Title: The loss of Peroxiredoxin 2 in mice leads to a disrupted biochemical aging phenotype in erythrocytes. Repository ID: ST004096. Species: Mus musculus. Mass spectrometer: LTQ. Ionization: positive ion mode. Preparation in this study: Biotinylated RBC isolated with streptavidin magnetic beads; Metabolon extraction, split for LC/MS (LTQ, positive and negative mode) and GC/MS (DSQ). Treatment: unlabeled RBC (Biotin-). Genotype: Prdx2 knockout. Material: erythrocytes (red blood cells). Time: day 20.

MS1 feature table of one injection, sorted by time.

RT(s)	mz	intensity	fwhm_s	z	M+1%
77	366.1	1.5e4	2	-	-
77	160.1	1.3e4	7	-	-
77	146.1	1.3e4	7	-	-
77	605.8	1.1e4	4	1	50
77	184.1	1.9e4	22	-	-
77	177.1	1.0e4	13	-	-
78	276.1	3.5e4	2	1	25
78	360.2	4.6e4	2	1	21
78	145.1	3.1e4	4	-	-
78	194.1	1.8e4	10	-	-
78	235.0	1.6e4	3	-	-
78	237.9	1.3e4	2	-	-
78	260.0	1.0e4	3	-	-
78	290.1	5.7e4	2	1	23
78	470.1	5.0e4	2	1	16
78	556.2	2.4e4	2	-	-
78	200.1	1.9e4	21	-	-
78	213.0	1.8e4	6	-	-
78	401.4	9.2e3	2	-	-
79	207.1	1.5e4	6	-	-
79	161.1	1.3e4	3	-	-
79	248.2	2.8e4	2	-	-
79	190.1	2.2e4	6	-	-
79	698.1	1.8e4	3	1	35
79	162.1	1.7e4	10	-	-
79	329.9	1.6e4	12	-	-
79	259.0	1.5e4	4	-	-
79	274.1	1.4e4	3	-	-
79	219.1	1.2e4	10	-	-
79	257.1	9.2e3	9	-	-
80	385.2	2.0e4	2	1	26
80	293.0	8.4e3	7	-	-
80	292.0	3.9e4	2	1	17
80	424.1	3.7e4	3	1	19
80	262.2	2.4e4	2	-	-
80	370.2	2.2e4	2	-	-
80	400.2	2.0e4	2	-	-
80	272.1	1.4e4	6	-	-
80	318.3	1.1e4	2	-	-
80	387.7	1.0e4	2	-	-
80	431.4	9.8e3	2	1	22
81	336.7	3.9e4	2	1	29
81	366.0	3.2e4	3	-	-
81	333.5	3.1e4	2	-	-
81	334.3	2.7e4	1	-	-
81	397.1	2.1e4	2	-	-
81	409.0	1.6e4	3	-	-
81	390.2	1.4e4	2	-	-
81	258.1	1.3e4	2	-	-
81	494.2	1.0e4	3	1	15
81	286.2	9.1e3	2	-	-
81	380.7	8.7e3	2	-	-
81	355.1	4.4e4	1	1	19
81	639.7	3.4e4	1	-	-
81	320.2	2.7e4	2	-	-
81	706.0	2.4e4	2	1	25
81	399.2	1.8e4	2	-	-
81	335.9	1.7e4	2	-	-
81	240.1	1.6e4	4	-	-
81	579.9	1.5e4	2	1	42
81	400.8	1.2e4	2	-	-
81	382.5	9.3e3	2	-	-
81	427.0	9.2e3	2	-	-
82	503.9	2.2e4	3	1	42
82	347.2	1.9e4	2	-	-
82	666.1	1.4e4	2	-	-
82	367.0	1.3e4	2	-	-
82	285.1	1.3e4	3	-	-
82	651.2	1.3e4	2	-	-
82	667.1	1.2e4	2	-	-
82	326.4	9.5e3	3	-	-
82	375.2	8.6e3	2	-	-
82	301.1	8.3e3	4	-	-
82	267.1	2.5e4	1	-	-
82	245.1	2.3e4	3	-	-
82	242.2	1.6e4	14	-	-
82	263.2	1.1e4	3	-	-
82	635.2	9.6e3	3	-	-
82	314.1	9.5e3	3	-	-
82	221.2	9.2e3	5	-	-
82	288.1	1.4e4	1	-	-
82	361.1	1.3e4	3	1	25
82	266.0	9.4e3	3	-	-
82	526.9	8.8e3	8	-	-
83	241.1	4.4e4	18	-	-
83	280.0	1.4e4	3	-	-
83	428.0	1.2e4	9	-	-
83	256.1	9.4e3	29	-	-
83	248.0	9.1e3	4	-	-
83	262.1	3.3e4	2	-	-
83	535.1	1.1e4	2	1	39
84	388.2	4.1e4	2	1	16
84	233.3	1.7e4	10	-	-
84	775.2	1.4e4	2	-	-
84	238.1	4.9e4	2	1	24
84	119.1	2.5e4	8	-	-
84	192.0	1.4e4	8	-	-
84	583.8	9.5e3	12	-	-
84	572.2	8.8e3	1	1	43
85	217.1	2.6e4	22	-	-
85	411.2	1.2e4	4	-	-
85	235.1	1.1e4	51	-	-
85	227.1	9.7e3	7	-	-
85	394.4	3.0e4	5	-	-
85	205.1	2.9e4	8	-	-
85	226.1	1.7e4	3	-	-
85	231.1	1.2e4	22	-	-
85	825.2	1.1e4	2	1	27
85	225.1	8.8e3	7	-	-
85	204.1	1.9e4	10	-	-
85	232.1	1.6e4	4	-	-
85	366.2	1.2e4	2	-	-
86	326.2	8.7e3	2	-	-
86	176.1	2.1e4	5	-	-
86	411.6	1.2e4	8	1	32
87	268.1	3.2e4	2	-	-
87	118.1	1.6e4	9	-	-
87	160.1	1.3e4	8	-	-
87	120.2	9.7e3	9	-	-
87	178.1	2.4e4	9	-	-
87	134.1	1.7e4	7	-	-
87	365.1	1.5e4	2	-	-
87	261.1	8.5e3	2	-	-
88	409.1	1.1e4	2	-	-
88	234.1	3.6e4	9	-	-
89	121.1	4.0e4	8	-	-
89	201.1	1.6e4	9	-	-
89	122.3	1.4e4	7	-	-
89	161.1	1.0e4	8	-	-
90	412.9	1.8e4	2	-	-
90	366.2	1.0e4	3	-	-
90	297.0	9.2e3	5	-	-
90	157.1	3.6e4	3	-	-
90	315.2	1.7e4	2	-	-
90	528.2	1.3e4	3	-	-
90	285.0	1.2e4	3	-	-
90	735.7	1.2e4	3	-	-
90	351.1	1.1e4	2	-	-
90	536.5	1.0e4	2	-	-
90	501.9	1.0e4	2	-	-
90	560.4	8.4e3	3	-	-
91	266.0	3.9e4	2	-	-
91	302.9	2.8e4	2	-	-
91	229.1	2.4e4	11	-	-
91	366.9	2.1e4	4	-	-
91	589.9	1.6e4	2	-	-
91	277.0	1.3e4	3	-	-
91	591.1	1.3e4	2	-	-
91	401.2	1.1e4	2	-	-
91	327.0	8.8e3	3	-	-
91	267.1	2.0e4	2	-	-
91	447.0	1.2e4	3	-	-
91	237.1	1.0e4	13	-	-
91	283.2	1.0e4	5	-	-
91	368.1	1.0e4	2	-	-
92	394.4	3.3e4	18	-	-
92	115.2	1.5e4	41	-	-
92	296.2	8.4e3	5	-	-
93	265.9	2.4e4	2	-	-
93	249.0	8.7e3	4	-	-
93	261.1	1.5e4	2	-	-
94	221.0	8.5e3	20	-	-
94	466.1	2.7e4	5	1	39
94	189.1	2.1e4	3	-	-
94	354.2	8.4e3	3	-	-
97	204.1	2.5e4	20	-	-
97	411.6	1.8e4	10	-	-
98	645.1	4.1e4	1	1	21
98	278.2	1.4e4	4	-	-
98	410.7	1.3e4	3	-	-
98	323.2	3.5e4	2	-	-
99	182.1	4.1e4	5	-	-
99	336.9	3.1e4	2	1	15
99	302.1	1.8e4	2	1	34
99	225.1	9.9e3	20	-	-
99	350.0	9.0e3	3	-	-
100	352.1	2.1e4	2	1	17
100	285.1	1.1e4	3	-	-
100	284.0	9.9e3	21	-	-
100	476.1	9.9e3	4	1	36
100	101.2	1.9e4	11	-	-
101	144.1	1.4e4	13	-	-
101	411.0	1.4e4	3	-	-
101	422.1	1.2e4	3	1	28
101	208.0	1.2e4	20	-	-
101	128.2	1.3e4	43	-	-
102	118.1	1.7e4	20	-	-
102	190.1	1.5e4	21	-	-
102	323.5	9.1e3	4	-	-
102	134.2	3.0e4	11	-	-
102	117.1	1.8e4	11	-	-
102	243.2	1.5e4	3	-	-
102	192.0	1.4e4	19	-	-
102	120.2	1.2e4	19	-	-
103	351.1	2.2e4	6	-	-
104	411.5	1.8e4	4	1	37
104	491.1	1.9e4	2	1	26
104	367.2	9.2e3	3	-	-
105	121.1	5.2e4	19	-	-
105	267.1	1.6e4	3	-	-
